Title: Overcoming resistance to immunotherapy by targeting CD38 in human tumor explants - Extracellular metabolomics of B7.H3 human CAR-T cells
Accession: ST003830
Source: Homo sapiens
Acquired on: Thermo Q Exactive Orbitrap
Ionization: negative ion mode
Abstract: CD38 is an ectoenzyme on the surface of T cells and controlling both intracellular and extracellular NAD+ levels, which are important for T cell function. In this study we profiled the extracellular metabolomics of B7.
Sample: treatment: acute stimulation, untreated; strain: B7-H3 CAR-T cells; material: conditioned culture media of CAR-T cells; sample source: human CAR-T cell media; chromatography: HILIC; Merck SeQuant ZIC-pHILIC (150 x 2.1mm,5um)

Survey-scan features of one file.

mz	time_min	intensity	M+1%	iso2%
295.906	17.74	5.7e6	-	-
864.720	17.74	3.7e6	-	-
792.243	17.74	3.1e6	22	-
970.684	17.74	3.1e6	23	-
718.762	17.76	4.2e7	11	-
559.814	17.76	2.9e7	10	-
844.724	17.76	1.2e7	15	-
877.710	17.76	1.0e7	15	-
908.707	17.76	8.2e6	-	-
666.280	17.76	5.5e6	72	-
767.415	17.76	5.4e6	-	-
719.264	17.76	5.1e6	95	-
895.369	17.76	4.1e6	8	-
163.963	17.76	3.9e6	-	-
560.316	17.76	3.9e6	72	-
707.771	17.76	2.9e6	-	-
898.207	17.76	2.7e6	76	-
296.907	17.76	2.7e6	-	-
400.867	17.78	2.9e8	5	2
334.895	17.78	2.4e8	3	2
367.881	17.78	1.1e8	5	-
612.797	17.78	7.8e7	9	3
506.831	17.78	6.3e7	-	-
824.726	17.78	5.0e7	11	4
546.823	17.78	4.2e7	-	-
685.776	17.78	3.3e7	11	-
312.913	17.78	3.3e7	4	2
738.758	17.78	2.4e7	12	-
771.745	17.78	2.0e7	12	-
791.741	17.78	1.7e7	13	-
80.012	17.78	1.1e7	4	-
348.387	17.78	9.2e6	61	-
526.827	17.78	6.9e6	-	-
802.738	17.78	6.8e6	-	-
860.049	17.78	5.4e6	-	-
686.278	17.78	5.1e6	72	-
633.295	17.78	4.9e6	53	-
739.259	17.78	4.1e6	69	-
268.924	17.80	1.2e8	3	2
347.885	17.80	1.1e8	-	-
632.793	17.80	3.1e7	8	-
184.967	17.80	2.6e7	3	2
140.978	17.80	2.4e7	-	-
401.369	17.80	1.0e7	6	-
96.988	17.80	7.4e6	-	-
480.852	17.80	7.3e6	-	-
732.092	17.80	5.7e6	-	-
838.059	17.80	5.1e6	-	-
873.380	17.80	4.4e6	-	-
164.964	17.80	3.6e6	-	-
845.227	17.80	2.8e6	-	-
162.960	17.82	3.1e8	-	-
228.931	17.82	3.1e8	-	-
294.903	17.82	1.7e8	-	-
440.860	17.82	1.1e8	5	3
188.939	17.82	8.9e7	-	-
122.967	17.82	8.2e7	1	1
100.985	17.82	7.4e7	-	-
166.957	17.82	3.8e7	-	-
144.975	17.82	1.6e7	-	-
230.935	17.82	4.5e6	-	-
652.789	17.84	7.1e6	15	-
145.983	17.84	5.2e6	-	-
507.834	17.84	3.9e6	-	-
547.826	17.84	3.6e6	45	-
944.023	17.84	3.1e6	-	-
277.924	17.84	2.8e6	-	-
206.949	17.86	2.2e7	-	-
484.849	17.86	5.5e6	-	-
772.247	17.86	3.3e6	-	-
295.404	17.88	3.0e6	-	-
255.232	17.94	3.5e6	-	-
693.763	17.99	3.0e6	25	-
673.767	18.01	3.7e6	16	-
620.784	18.01	3.2e6	31	-
408.854	18.03	1.2e7	11	-
840.702	18.03	3.8e6	15	12
640.780	18.03	3.0e6	21	-
355.872	18.05	1.2e7	8	-
375.868	18.05	8.1e6	12	-
628.771	18.05	8.0e6	13	8
562.798	18.05	6.6e6	7	8
734.736	18.05	3.5e6	11	-
416.841	18.07	3.1e7	6	6
456.833	18.07	1.6e7	6	8
522.805	18.07	9.0e6	7	9
350.870	18.09	3.0e7	4	7
244.905	18.11	4.8e7	3	7
310.877	18.11	3.4e7	5	7
363.859	18.11	3.9e6	17	-
284.898	18.11	3.8e6	-	-
424.828	18.11	3.2e6	30	-
644.745	18.11	3.0e6	15	16
578.772	18.11	2.6e6	-	-
204.913	18.13	4.1e7	2	7
472.808	18.13	7.0e6	6	15
538.779	18.13	5.1e6	6	14
178.934	18.15	2.8e7	1	7
366.844	18.15	1.5e7	4	14
432.815	18.15	1.4e7	7	12
554.754	18.15	2.8e6	8	24
326.851	18.17	1.8e7	4	14
448.789	18.17	6.9e6	6	20
200.941	18.17	4.2e6	-	-
488.781	18.17	3.4e6	-	-
382.818	18.18	7.1e6	4	21
116.959	18.20	2.4e7	1	1
260.879	18.20	2.2e7	3	13
138.941	18.20	1.5e7	1	7
182.931	18.20	1.4e7	2	7
95.985	18.20	6.2e6	-	-
144.975	18.20	4.6e6	-	-
220.887	18.22	2.9e7	2	15
342.825	18.22	8.7e6	4	20
198.905	18.22	4.0e6	-	-
194.907	18.22	3.5e6	-	-
464.763	18.22	3.3e6	7	24
276.853	18.24	7.1e6	-	-
398.791	18.24	2.7e6	-	-
358.799	18.24	2.7e6	4	29
160.949	18.28	8.4e6	3	8
80.012	18.28	2.7e6	-	-
94.980	18.30	1.1e7	-	-
139.975	18.30	9.5e6	-	-
236.861	18.32	7.7e6	-	-
94.980	18.54	1.2e7	-	-
94.980	19.30	1.2e7	-	-
94.980	19.36	1.3e7	-	-
94.980	19.58	1.3e7	-	-
94.980	19.66	1.3e7	-	-
94.980	19.70	1.3e7	-	-
100.985	19.90	3.6e6	-	-
